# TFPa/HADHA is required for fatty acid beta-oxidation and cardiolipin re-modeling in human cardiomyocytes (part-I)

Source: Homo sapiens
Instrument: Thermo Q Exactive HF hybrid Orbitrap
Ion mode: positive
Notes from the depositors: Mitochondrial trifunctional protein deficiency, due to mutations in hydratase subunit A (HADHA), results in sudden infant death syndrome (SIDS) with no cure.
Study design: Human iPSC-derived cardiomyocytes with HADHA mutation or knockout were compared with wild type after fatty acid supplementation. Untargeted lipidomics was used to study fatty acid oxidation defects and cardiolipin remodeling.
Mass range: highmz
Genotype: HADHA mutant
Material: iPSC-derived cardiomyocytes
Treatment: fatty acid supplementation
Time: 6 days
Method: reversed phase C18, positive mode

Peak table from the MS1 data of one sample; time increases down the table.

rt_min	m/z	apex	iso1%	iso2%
11.20	1401.315	7.1e4	111	-
11.20	1354.239	3.6e4	111	60
11.20	1328.222	4.8e4	-	-
11.21	1403.323	4.1e4	-	-
11.21	1375.299	1.8e5	98	51
11.21	1640.452	5.6e4	113	71
11.21	1329.227	4.7e4	51	18
11.21	1410.301	4.5e4	96	55
11.24	1546.411	2.5e5	110	62
11.24	1520.395	2.0e5	100	64
11.24	1572.428	1.1e5	130	70
11.24	1728.563	9.0e4	129	77
11.24	1646.449	7.8e4	-	-
11.24	1876.644	6.2e4	-	-
11.24	1702.548	5.2e4	115	74
11.24	1666.467	4.5e4	122	77
11.24	1926.669	3.2e4	-	-
11.24	1647.450	1.3e5	125	-
11.24	1757.591	5.8e4	-	-
11.25	1900.653	6.2e4	-	-
11.26	1780.596	2.2e5	126	83
11.26	1901.657	8.3e4	71	-
11.26	1660.537	2.5e5	110	65
11.26	1686.553	1.9e5	114	66
11.26	1754.580	1.7e5	123	76
11.26	1634.522	1.5e5	118	63
11.26	1806.611	1.4e5	129	80
11.26	1832.627	4.9e4	117	71
11.26	1655.582	4.3e4	115	64
11.26	1927.673	4.2e4	-	-
11.26	1608.506	3.5e4	113	66
11.27	1712.568	7.9e4	106	67
11.27	1233.045	4.5e4	48	-
11.28	1232.042	5.1e4	-	-
11.45	1328.100	6.5e4	83	46
11.45	1276.068	6.3e4	85	-
11.45	1720.469	5.4e4	161	-
11.45	1808.630	3.2e4	116	89
11.46	1856.667	3.1e4	36	-
11.46	1848.702	5.3e4	-	-
11.46	1304.091	4.4e4	-	-
11.47	1826.638	3.7e5	131	87
11.47	1878.669	9.0e4	133	96
11.47	1748.592	7.5e4	125	83
11.47	1847.699	4.3e4	-	-
11.47	1774.607	3.0e5	127	77
11.47	1852.653	2.3e5	127	85
11.47	1302.084	1.0e5	86	-
11.47	1795.668	9.7e4	118	78
11.47	1821.684	7.8e4	133	92
11.47	1769.653	6.1e4	128	83
11.47	1849.707	3.8e4	49	17
11.48	1670.499	4.5e4	125	-
11.48	1618.470	3.4e5	116	71
11.48	1592.454	2.5e5	122	66
11.48	1644.485	1.4e5	132	79
11.54	1575.446	4.9e4	-	-
11.54	1548.423	3.9e4	113	-
11.55	1574.442	4.7e4	-	-
11.55	1612.195	4.2e4	88	50
11.55	1522.298	9.0e4	60	32
11.55	1556.241	5.3e4	-	-
11.55	1576.450	3.9e4	-	-
11.56	1883.662	5.2e4	-	-
11.56	1504.299	1.2e5	105	-
11.57	1442.329	8.0e4	-	-
11.57	1877.706	7.8e4	-	-
11.57	1457.371	7.0e4	-	-
11.57	1521.292	1.0e5	-	-
11.57	1417.613	1.0e5	-	-
11.57	1416.238	6.0e4	-	-
11.58	1453.293	3.8e5	74	-
11.58	1436.102	2.7e5	85	-
11.58	1420.337	5.4e4	-	-
11.59	1433.195	3.2e5	-	-
11.59	1878.696	2.5e5	-	-
11.59	1788.148	1.9e5	-	-
11.59	1419.350	1.5e5	-	-
11.59	1788.648	1.3e5	-	-
11.60	1434.159	2.0e5	-	-
11.60	1417.622	1.2e5	-	-
11.60	1430.372	1.5e5	-	-
11.60	1442.329	7.5e4	-	-
11.61	1447.432	1.3e5	-	-
11.62	1787.638	1.9e5	-	-
11.62	1499.865	1.4e5	-	-
11.62	1879.709	1.3e5	-	-
11.62	1572.505	6.7e4	-	-
11.63	1452.290	3.7e5	-	-
11.63	1432.092	3.5e5	-	-
11.63	1436.102	2.9e5	83	-
11.63	1550.440	2.7e5	128	-
11.63	1797.477	2.7e5	88	-
11.63	1578.465	1.9e5	-	-
11.63	1795.487	1.8e5	-	-
11.63	1405.341	1.4e5	-	-
11.63	1545.480	1.3e5	132	86
11.63	1504.300	1.1e5	-	-
11.64	1455.288	1.0e5	-	-
11.64	1494.269	3.5e5	110	-
11.64	1576.458	2.7e5	116	-
11.64	1432.532	2.6e5	-	-
11.64	1497.278	2.2e5	-	-
11.64	1796.482	2.2e5	-	-
11.64	1552.446	1.8e5	-	-
11.64	1798.485	1.6e5	63	-
11.64	1505.303	1.6e5	-	-
11.65	1407.353	1.0e5	-	-
11.65	1571.500	7.0e4	-	-
11.65	1800.486	6.1e4	-	-
11.66	1496.275	3.0e5	-	-
11.66	1406.346	1.5e5	-	-
11.66	1436.145	9.4e4	-	-
11.66	1499.289	9.2e4	49	-
11.66	1522.299	8.2e4	-	-
11.66	1794.484	7.2e4	-	-
11.66	1603.478	6.1e4	-	-
11.66	1579.468	5.4e4	-	-
11.66	1553.453	5.2e4	-	-
11.66	1421.353	4.9e4	-	-
11.66	1611.188	4.0e4	120	-
11.66	1411.300	6.8e4	-	-
11.66	1484.388	3.6e4	-	-
11.67	1602.467	3.2e4	-	-
11.67	1410.303	6.6e4	-	-
11.68	1412.309	3.8e4	28	-
11.73	1450.332	2.4e5	107	-
11.73	1445.376	7.7e4	108	63
11.74	1452.345	1.4e5	-	-
11.77	1672.519	3.2e4	112	82
11.77	1453.350	6.2e4	42	-
11.77	1646.503	3.2e4	120	-
11.79	1441.347	9.5e4	43	14
11.79	1868.510	3.2e4	178	-
11.86	1217.947	4.8e4	86	40
11.86	1212.992	4.2e4	86	42
11.92	1283.071	1.8e5	97	47
11.92	1288.026	1.6e5	91	43
11.92	1492.381	1.2e5	107	61
11.92	1464.348	6.6e4	112	-
11.92	1487.426	3.9e4	118	65
11.93	1462.413	3.1e4	53	-
11.94	1467.368	9.5e4	57	22
11.94	1439.337	3.3e4	-	-
11.95	1438.331	3.2e4	-	-
11.95	1440.347	5.5e4	89	43
11.98	1489.224	8.6e4	113	63
11.98	1463.209	5.5e4	105	55
11.98	1515.239	5.5e4	117	68
11.98	1494.174	3.5e4	113	60
11.98	1241.024	9.7e4	90	44
11.98	1245.976	5.4e4	94	48
12.05	1351.134	3.5e5	104	57
12.05	1365.149	1.3e5	105	56
12.05	1264.028	5.1e4	103	66
12.05	1308.066	5.1e4	98	60
12.05	1201.085	3.7e4	47	-
12.06	1517.255	4.9e4	101	64
12.06	1224.930	3.7e4	110	62
12.07	1491.238	3.9e4	90	54
12.13	1261.176	9.1e4	97	-
12.15	1225.108	3.6e4	82	-
12.15	1268.141	3.3e5	107	54
12.15	1326.103	1.1e5	103	75
12.15	1291.209	5.0e4	66	27
12.15	1333.269	4.1e4	115	51
12.15	1444.020	3.6e4	75	47
12.15	1347.287	3.5e4	109	56
12.15	1290.198	3.5e4	-	-
12.15	1246.163	8.0e4	113	53
12.15	1284.117	5.4e4	103	51
12.16	1205.144	7.9e4	82	46
12.16	1275.214	3.3e4	94	33
12.16	1341.016	4.0e4	-	-
12.16	1201.105	3.2e4	-	-
12.18	1227.121	3.7e4	89	-
12.19	1219.155	9.9e4	89	-
12.19	1253.137	3.3e4	80	-
12.20	1329.237	2.7e5	102	-
12.20	1345.231	9.2e4	118	60
12.20	1340.016	5.6e4	-	-
12.20	1221.161	4.3e4	45	-
12.20	1303.244	3.4e4	-	-
12.21	1233.169	1.5e5	94	44
12.21	1332.063	7.7e4	254	-
12.21	1373.289	4.6e4	126	80
12.21	1332.103	4.0e4	349	-
12.21	1537.093	3.2e4	223	-
12.21	1627.998	3.1e4	104	-
12.22	1314.224	2.6e5	116	47
12.22	1332.336	1.9e5	38	-
12.22	1401.327	1.4e5	99	53
12.22	1415.342	1.3e5	79	47
12.22	1359.270	1.3e5	69	30
12.22	1352.176	1.3e5	105	54
12.22	1452.122	1.2e5	102	108
12.22	1421.179	8.5e4	103	57
12.22	1358.262	8.1e4	-	-
12.22	1510.078	7.5e4	120	-
12.22	1537.918	6.9e4	105	-
12.22	1391.182	6.9e4	57	-
12.22	1387.314	6.9e4	113	55
12.22	1479.140	6.6e4	102	70
12.22	1275.091	6.1e4	-	-
12.22	1331.493	5.3e4	101	67
12.22	1538.923	5.1e4	44	27
12.22	1339.013	4.7e4	-	-
12.22	1570.037	4.6e4	107	-
12.22	1539.412	4.1e4	42	-
12.22	1538.102	3.9e4	186	-
12.22	1203.112	3.8e4	94	-
12.22	1568.038	3.6e4	78	-
12.22	1304.248	3.5e4	-	-
12.22	1539.092	3.4e4	64	-
12.22	1333.068	3.9e4	232	-
12.22	1318.264	3.7e4	33	-
12.22	1230.137	3.2e4	38	-
12.23	1247.184	1.4e5	83	38
12.23	1505.268	4.0e4	-	-
12.24	1309.178	4.5e4	102	55
12.24	1686.958	3.5e4	70	43
12.24	1687.450	3.2e4	55	38
12.26	1397.300	1.9e5	106	-
12.26	1261.199	9.6e4	89	-
12.26	1461.217	3.7e4	-	-
12.26	1413.297	5.9e4	113	66
12.26	1834.990	3.4e4	-	-
12.26	1834.492	3.7e4	125	58
12.27	1420.243	7.6e4	109	70
12.27	1833.995	4.0e4	-	-
12.27	1455.374	3.9e4	116	65
12.27	1462.225	3.0e5	100	81
12.27	1382.287	1.4e5	105	63
12.27	1275.214	1.0e5	102	42
12.27	1521.184	8.9e4	122	84
12.27	1470.394	8.7e4	74	29
12.27	1483.407	6.9e4	113	82
12.27	1427.329	6.5e4	75	55
12.27	1276.094	5.6e4	82	-
12.27	1489.247	5.2e4	103	51
12.27	1347.131	5.0e4	-	-
12.27	1520.183	5.0e4	-	-
12.27	1399.111	5.0e4	-	-
12.27	1399.517	4.8e4	110	-
12.27	1578.143	4.4e4	124	-
12.27	1426.323	4.2e4	-	-
12.27	1503.264	4.1e4	136	-
12.27	1349.132	3.5e4	51	-
12.27	1441.356	3.2e4	115	81
12.27	1329.234	8.1e4	100	-
12.28	1289.229	8.3e4	91	42
12.30	1303.247	4.9e4	92	42
12.30	1465.359	3.7e4	126	-
12.30	1373.256	4.6e4	104	61
12.32	1472.323	1.2e5	130	71
12.32	1530.291	5.0e4	116	-
12.32	1219.153	5.8e4	84	41
12.32	1317.263	5.3e4	86	44
12.33	1397.301	5.0e4	115	-
12.33	1331.277	4.8e4	97	42
12.34	1328.114	1.3e5	96	47
12.34	1440.240	8.6e4	98	54
12.34	1436.287	3.2e4	55	20
12.35	1411.215	4.1e4	101	49
12.35	1345.297	3.2e4	-	-
12.35	1535.439	3.2e5	124	73
12.35	1389.178	8.5e4	111	-
12.35	1225.836	4.6e4	60	45
12.35	1348.132	4.3e4	-	-
12.35	1223.837	4.1e4	69	-
12.38	1260.089	3.9e4	92	-
12.39	1604.506	3.8e4	-	-
12.40	1603.503	3.2e4	-	-
12.43	1373.212	6.5e4	104	48
12.48	1709.514	5.3e4	128	83
12.48	1735.531	3.9e4	122	75
12.52	1358.271	3.2e4	115	61
12.53	1595.498	6.4e4	126	-
12.53	1597.505	4.6e4	-	-
12.56	1663.561	3.4e4	121	-
12.59	1501.347	1.8e5	115	66
12.59	1506.301	7.8e4	111	66
